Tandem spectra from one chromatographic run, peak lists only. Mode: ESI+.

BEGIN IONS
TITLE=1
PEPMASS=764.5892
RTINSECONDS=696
216.093 8
233.172 18
263.156 15
295.209 18
299.045 11
301.179 12
339.289 12
349.195 9
353.239 9
365.215 7
408.194 15
467.260 10
492.334 9
493.329 6
562.431 17
595.505 16
600.496 11
606.500 10
607.480 11
621.472 9
641.501 9
695.602 15
696.616 25
704.643 11
706.636 100
707.640 52
708.653 18
717.581 8
719.567 9
732.545 9
746.428 12
748.588 9
761.608 15
762.587 32
762.644 15
764.586 9
END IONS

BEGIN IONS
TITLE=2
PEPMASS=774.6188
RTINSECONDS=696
184.072 5
211.145 10
223.060 8
236.091 6
238.130 12
281.079 10
297.272 6
298.130 12
300.103 5
337.184 5
344.176 6
347.241 8
355.063 7
359.037 14
360.029 5
429.109 6
472.258 9
493.323 5
543.383 10
561.393 7
583.028 8
590.448 6
599.414 13
636.478 7
645.485 5
658.547 7
706.555 6
706.632 100
706.715 5
707.640 42
708.646 8
722.554 12
772.334 9
772.539 5
772.603 5
774.627 6
END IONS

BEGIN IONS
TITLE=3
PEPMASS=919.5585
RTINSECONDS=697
215.144 14
448.237 8
476.249 15
477.271 23
506.255 9
506.296 17
507.278 9
519.279 10
531.232 14
535.261 19
536.249 29
550.257 12
563.301 8
564.277 8
577.228 8
578.298 48
579.299 20
580.291 9
591.262 31
592.255 11
602.322 11
604.262 22
609.265 13
622.277 28
623.286 21
642.289 10
651.270 15
713.117 8
798.591 8
842.527 14
859.568 9
901.554 62
902.549 24
902.588 15
917.508 9
919.556 100
END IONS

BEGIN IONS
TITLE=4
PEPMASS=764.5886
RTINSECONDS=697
178.128 12
306.121 9
318.315 7
319.979 12
335.208 7
346.274 11
353.236 8
355.069 7
369.315 8
382.217 10
409.374 8
426.201 8
453.214 6
491.369 11
499.324 8
507.366 7
579.349 8
584.288 11
599.502 9
606.442 8
607.431 7
621.490 14
650.462 20
675.461 12
694.611 6
705.483 11
706.629 100
706.697 8
707.643 49
708.643 13
730.542 12
761.564 10
762.049 11
762.596 20
762.772 7
764.592 7
END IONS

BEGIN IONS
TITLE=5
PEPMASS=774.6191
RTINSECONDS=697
251.086 9
262.057 7
272.076 4
273.253 5
281.043 13
299.075 6
300.065 6
355.079 23
358.077 6
408.383 8
421.319 6
445.098 6
459.226 5
488.338 6
556.509 4
565.230 8
648.452 9
659.584 5
660.417 5
702.501 4
706.634 100
707.630 65
708.646 14
710.769 4
714.590 5
720.610 4
724.557 5
728.621 8
738.542 9
760.527 5
770.641 4
770.804 7
771.517 6
771.559 3
772.598 4
772.691 5
END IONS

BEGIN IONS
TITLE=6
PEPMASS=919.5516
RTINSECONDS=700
207.104 12
261.115 10
406.221 10
477.263 11
478.380 11
480.265 10
486.372 10
507.268 9
519.223 10
536.229 19
536.266 11
545.245 10
553.370 11
563.261 16
564.267 11
565.254 14
578.277 15
591.258 19
592.264 10
594.277 9
609.266 9
622.271 41
623.285 14
625.282 11
639.273 17
641.289 12
641.584 11
642.253 10
651.277 15
701.428 11
844.555 11
901.552 10
902.556 21
903.545 10
914.369 15
919.551 100
END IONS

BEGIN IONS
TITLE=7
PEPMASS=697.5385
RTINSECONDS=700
189.164 12
301.211 18
311.161 13
313.141 15
319.288 13
324.259 24
325.318 11
330.263 10
331.229 9
341.024 10
384.360 10
387.311 12
406.285 11
407.294 17
408.356 12
413.265 17
417.216 12
419.313 25
420.309 25
423.344 10
429.343 12
497.429 11
597.477 12
599.487 13
637.500 19
637.582 12
638.508 26
639.513 12
676.592 14
678.598 25
694.493 10
694.632 10
695.466 12
695.530 14
695.577 11
697.540 100
END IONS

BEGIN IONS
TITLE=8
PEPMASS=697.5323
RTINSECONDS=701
191.188 7
264.271 4
294.234 6
297.193 5
323.297 6
353.247 3
365.315 5
419.305 28
420.323 5
427.206 5
431.376 7
433.311 8
442.303 7
490.433 4
508.432 9
523.444 9
524.504 5
527.262 5
565.351 9
575.511 8
597.483 6
637.510 8
638.544 5
641.525 15
642.528 5
663.505 5
675.591 4
678.594 10
679.620 11
680.623 6
681.641 5
694.541 4
694.618 15
695.573 6
695.610 5
697.542 100
END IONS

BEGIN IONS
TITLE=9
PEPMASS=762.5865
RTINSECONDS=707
184.073 7
210.108 7
252.125 9
299.059 11
306.062 6
351.249 8
360.018 6
362.097 6
377.184 6
392.270 7
396.301 6
418.253 8
428.241 8
437.343 6
446.254 6
478.307 7
494.356 8
520.318 8
521.328 9
538.342 6
539.346 15
608.512 9
640.417 7
650.471 31
651.465 7
686.441 7
702.595 8
706.623 12
706.818 6
712.577 7
719.637 7
740.505 9
759.576 20
760.577 13
760.620 11
762.585 100
END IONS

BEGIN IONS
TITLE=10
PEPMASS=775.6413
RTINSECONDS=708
209.150 7
220.189 4
226.048 8
233.185 4
285.009 4
329.139 6
343.014 4
346.115 5
355.067 11
359.026 7
369.211 4
371.093 4
429.089 5
472.038 4
577.445 4
579.413 4
595.463 8
600.486 4
616.948 4
622.396 5
636.508 5
637.458 6
655.544 4
659.234 4
699.648 6
706.635 10
707.631 4
708.634 4
726.588 4
735.586 5
741.745 4
772.838 5
773.588 10
773.738 4
774.051 6
775.637 100
END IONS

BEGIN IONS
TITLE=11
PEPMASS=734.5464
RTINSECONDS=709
183.115 22
261.140 11
264.260 12
307.702 6
362.227 9
381.309 10
399.356 11
415.214 16
428.331 7
441.379 18
475.177 17
478.341 12
481.351 15
574.980 9
648.983 9
659.636 8
665.010 9
675.490 14
675.535 9
676.589 100
677.582 69
678.578 17
678.606 18
697.570 12
715.011 10
715.553 7
716.612 11
717.580 12
719.560 19
720.495 12
731.559 11
731.621 16
732.549 19
732.591 16
732.652 12
732.776 10
END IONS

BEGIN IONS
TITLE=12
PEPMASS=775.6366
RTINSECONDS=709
222.995 9
225.043 18
249.110 14
285.160 12
298.083 9
299.067 12
321.165 9
329.327 10
357.343 13
371.307 9
372.106 12
378.297 10
424.369 8
427.322 9
429.101 13
430.113 9
431.074 8
445.386 9
448.332 11
472.318 9
482.380 10
560.429 9
565.482 9
629.446 13
687.330 8
706.629 8
708.631 10
733.972 10
743.554 8
746.599 10
772.531 10
773.453 15
773.582 11
773.633 15
774.057 18
775.645 100
END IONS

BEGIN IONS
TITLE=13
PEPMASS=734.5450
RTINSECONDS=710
181.085 4
191.174 10
211.131 7
240.872 4
269.181 7
310.146 6
357.078 8
389.243 5
407.379 10
427.318 5
435.315 11
446.342 7
448.380 9
532.419 5
591.506 5
594.390 4
615.480 5
618.454 7
676.587 100
677.592 34
678.591 6
679.591 14
693.642 7
697.541 13
714.576 8
715.567 6
719.503 6
720.517 5
721.507 6
730.583 5
731.454 5
731.485 5
731.577 5
731.618 4
732.542 8
732.600 7
END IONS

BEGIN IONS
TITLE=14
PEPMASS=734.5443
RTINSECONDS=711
184.076 12
202.100 13
255.216 8
311.295 13
354.190 11
435.340 16
449.302 9
497.274 8
543.484 19
603.465 8
663.521 13
667.509 11
673.400 11
676.583 100
676.657 13
676.801 10
677.579 50
678.548 8
678.637 6
695.477 8
697.520 13
704.631 6
714.066 10
716.588 17
719.526 15
730.558 9
730.604 8
731.532 22
731.613 18
732.556 20
732.618 26
END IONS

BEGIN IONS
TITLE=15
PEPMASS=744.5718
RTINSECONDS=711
181.054 22
195.009 100
209.084 26
247.241 28
256.157 17
271.177 16
317.205 27
335.223 16
363.301 19
461.357 17
469.308 18
490.338 14
551.480 17
552.482 12
552.517 20
573.483 23
577.525 20
583.484 15
631.405 18
633.435 9
665.474 16
676.577 84
676.797 17
677.591 73
678.597 13
680.916 14
689.508 11
690.506 23
709.105 14
712.540 10
727.672 15
741.501 52
741.550 26
742.496 43
742.571 41
END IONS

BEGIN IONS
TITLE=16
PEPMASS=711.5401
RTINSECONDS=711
251.174 35
287.171 25
302.211 100
303.226 39
351.326 26
361.186 26
376.390 26
377.317 60
399.349 28
409.399 50
414.341 23
421.158 30
427.316 46
432.296 29
433.312 36
434.297 29
469.340 28
499.415 18
521.725 21
538.091 31
542.931 51
592.514 34
595.195 26
598.479 38
607.536 43
607.575 43
678.656 27
679.560 22
690.555 37
692.532 23
693.472 27
695.539 19
707.564 34
708.578 22
709.522 56
709.646 22
END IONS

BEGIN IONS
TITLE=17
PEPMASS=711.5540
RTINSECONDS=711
201.172 12
273.192 16
291.184 19
325.307 13
377.324 11
380.314 12
393.304 13
409.302 12
425.294 13
433.317 11
436.217 12
457.248 10
504.290 8
515.462 11
517.375 12
540.441 15
607.379 14
619.992 12
628.632 11
631.370 11
641.489 14
643.567 9
651.528 10
651.570 13
653.494 17
653.552 10
665.182 11
667.544 9
711.550 100
END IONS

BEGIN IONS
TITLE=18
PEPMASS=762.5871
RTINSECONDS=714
184.073 23
185.097 8
194.997 5
214.986 7
256.217 6
292.221 9
308.069 8
316.116 5
344.190 13
351.212 5
372.179 5
417.346 7
425.372 5
428.234 5
438.295 4
483.326 8
495.341 4
520.324 9
538.325 14
599.506 5
605.451 5
607.473 9
632.451 5
650.454 27
651.457 7
675.494 7
685.543 5
706.615 4
719.348 5
720.482 6
736.522 4
748.591 5
759.485 4
759.601 19
760.545 8
762.585 100
END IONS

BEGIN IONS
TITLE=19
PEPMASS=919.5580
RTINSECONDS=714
371.099 12
378.163 16
387.167 11
390.241 11
393.328 10
429.095 11
540.226 13
580.269 12
582.228 11
591.252 26
592.271 24
595.246 11
595.301 12
607.261 12
622.296 13
632.235 13
642.261 10
644.292 13
672.390 9
677.294 19
761.475 9
785.555 10
789.997 10
818.558 12
832.553 15
853.611 13
857.466 14
859.544 10
885.543 13
888.519 10
901.563 9
902.567 10
916.145 20
917.578 19
917.877 9
919.560 100
END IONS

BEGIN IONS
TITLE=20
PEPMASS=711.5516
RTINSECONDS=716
187.145 3
190.163 5
260.241 4
335.326 4
341.254 3
350.223 2
386.382 2
419.135 3
421.345 3
428.298 3
433.326 16
434.338 6
435.229 3
451.310 4
480.270 4
489.234 4
511.357 3
537.181 4
553.289 2
574.589 3
592.482 3
608.553 3
611.451 3
633.542 3
644.591 3
651.524 12
652.532 8
669.479 2
669.541 2
669.569 3
679.535 3
708.640 4
709.200 3
709.541 2
709.583 2
711.550 100
END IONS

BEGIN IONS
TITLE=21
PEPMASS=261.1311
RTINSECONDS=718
169.086 12
184.094 11
217.139 7
261.131 100
END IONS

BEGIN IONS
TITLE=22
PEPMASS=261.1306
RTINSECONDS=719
208.887 6
259.127 5
261.132 100
END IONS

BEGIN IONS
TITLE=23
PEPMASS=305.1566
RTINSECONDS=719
167.992 7
228.176 5
230.863 8
305.156 100
END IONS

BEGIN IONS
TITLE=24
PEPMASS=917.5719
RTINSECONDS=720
211.170 15
250.155 16
359.054 11
378.156 10
503.241 22
503.291 16
515.207 13
530.453 10
533.248 25
561.218 12
579.217 11
579.256 11
591.692 10
593.273 100
594.280 42
595.276 10
607.253 12
608.258 10
623.265 11
637.266 14
639.244 32
640.251 24
649.298 12
668.293 10
675.542 10
678.287 13
737.493 11
833.544 14
857.566 12
863.278 10
874.558 11
885.549 14
898.497 10
899.531 34
901.569 17
904.571 10
END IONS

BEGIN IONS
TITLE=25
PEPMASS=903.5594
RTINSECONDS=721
355.059 3
487.319 4
504.237 4
515.241 6
520.252 8
521.261 4
531.234 4
532.263 3
559.234 6
575.262 25
576.271 9
591.261 70
592.258 23
593.266 6
594.265 3
606.280 12
607.274 8
625.267 4
661.300 39
662.298 16
662.324 14
663.302 7
823.518 6
824.510 3
851.503 12
852.516 4
869.564 7
870.578 3
871.563 4
883.533 38
884.541 20
885.555 6
886.542 4
900.548 3
901.546 100
903.554 52
END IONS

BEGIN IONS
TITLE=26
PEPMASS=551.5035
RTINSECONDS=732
199.027 71
214.088 57
253.140 57
259.949 49
260.200 60
277.132 74
292.169 55
299.263 51
308.862 57
312.001 53
326.950 43
345.294 46
360.982 46
371.027 50
393.105 79
420.744 56
433.462 84
446.971 57
448.119 68
460.270 65
461.128 60
471.977 43
479.465 73
503.289 51
512.657 64
533.995 43
538.012 74
538.760 58
551.511 100
END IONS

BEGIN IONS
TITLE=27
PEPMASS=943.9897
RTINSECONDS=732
270.055 8
282.281 31
300.291 31
315.001 6
409.148 7
412.360 7
424.379 8
466.145 8
478.214 8
509.766 8
564.911 6
565.515 6
575.498 12
597.513 7
608.010 7
628.722 9
655.572 8
664.617 21
665.662 9
668.951 6
674.931 7
682.630 100
683.635 33
684.621 19
686.294 6
697.640 7
717.834 7
724.256 9
732.553 8
764.493 7
818.726 7
821.253 7
833.735 7
840.765 9
888.595 7
943.991 40
END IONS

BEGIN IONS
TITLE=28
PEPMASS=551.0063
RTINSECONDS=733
239.051 51
240.917 89
273.943 79
275.158 86
317.291 100
321.953 50
332.933 64
349.247 51
361.404 48
363.952 48
373.182 69
379.030 57
383.820 67
387.253 52
400.366 75
405.845 53
422.798 48
423.458 70
429.738 53
432.460 55
441.474 66
441.511 71
450.507 93
465.829 59
469.228 68
472.153 59
473.190 50
482.485 63
498.581 83
513.786 49
517.062 73
517.893 50
523.031 65
546.962 48
547.262 50
END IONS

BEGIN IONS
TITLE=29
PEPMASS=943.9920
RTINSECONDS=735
214.917 8
283.018 8
290.246 11
291.012 8
300.287 19
301.300 9
306.908 8
339.114 8
350.015 9
361.143 9
361.247 11
400.096 8
415.425 9
469.706 14
487.274 7
575.494 11
589.523 8
608.527 8
637.007 10
641.264 9
645.235 9
658.711 9
682.631 31
683.639 21
696.173 9
700.470 10
742.612 12
747.466 12
765.019 8
791.380 13
807.859 9
870.320 8
874.653 10
880.524 8
885.027 16
943.997 100
END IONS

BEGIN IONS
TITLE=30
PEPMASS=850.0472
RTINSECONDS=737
184.014 11
266.912 8
272.865 7
292.733 7
299.270 11
346.822 11
381.017 8
427.217 9
431.962 8
468.800 10
484.675 11
503.333 11
562.260 15
569.134 8
577.266 14
610.567 8
633.381 8
636.921 10
639.655 8
640.857 11
642.845 8
651.887 14
652.645 8
656.571 7
674.788 14
675.080 7
675.968 9
676.624 8
683.123 9
719.227 7
732.833 8
769.596 10
769.888 8
808.002 100
809.001 10
848.513 8
END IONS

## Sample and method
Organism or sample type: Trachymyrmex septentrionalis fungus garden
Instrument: maXis
Method: C18 reversed phase, ESI, maXis Q-TOF
Material: fungus garden
Extract: dichloromethane/methanol
Title: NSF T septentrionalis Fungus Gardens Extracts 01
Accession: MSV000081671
